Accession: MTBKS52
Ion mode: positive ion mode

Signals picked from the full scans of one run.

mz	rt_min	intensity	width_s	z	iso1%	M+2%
692.692	17.33	4.5e1	5	-	-	-
553.548	17.33	3.7e1	5	-	-	-
531.461	17.33	3.3e1	9	-	-	-
102.089	17.33	2.3e1	10	-	-	-
464.420	17.33	1.8e1	5	-	-	-
743.725	17.33	1.5e1	4	-	-	-
170.101	17.33	1.4e1	6	-	-	-
725.634	17.33	1.2e1	3	-	-	-
455.449	17.33	8.1e0	3	-	-	-
668.627	17.34	4.1e1	4	-	-	-
508.485	17.34	3.6e1	4	-	-	-
570.591	17.34	3.2e1	5	-	-	-
585.509	17.34	3.1e1	6	-	-	-
732.713	17.34	2.9e1	5	-	-	-
710.675	17.34	2.3e1	4	-	-	-
449.397	17.34	9.1e0	6	-	-	-
510.483	17.34	4.4e1	4	-	-	-
628.589	17.34	4.2e1	3	-	-	-
496.486	17.34	3.5e1	9	-	-	-
703.650	17.34	3.5e1	4	-	-	-
533.480	17.34	3.3e1	5	-	-	-
226.962	17.34	3.2e1	7	-	-	-
641.579	17.34	2.5e1	4	-	-	-
493.445	17.34	2.2e1	6	-	-	-
514.426	17.34	1.2e1	4	-	-	-
670.631	17.35	4.2e1	4	-	-	-
560.527	17.35	3.4e1	5	-	-	-
512.517	17.35	3.0e1	7	-	-	-
728.685	17.35	2.7e1	4	-	-	-
158.963	17.35	2.3e1	5	-	-	-
503.433	17.35	1.9e1	3	-	-	-
147.939	17.35	1.0e1	4	-	-	-
524.518	17.36	4.7e1	14	-	-	-
586.540	17.36	2.9e1	8	-	-	-
484.488	17.36	1.9e1	3	-	-	-
526.533	17.37	4.8e1	5	-	-	-
537.517	17.37	3.9e1	6	-	-	-
629.575	17.37	3.6e1	8	-	-	-
668.617	17.37	3.2e1	7	-	-	-
326.883	17.37	1.4e1	7	-	-	-
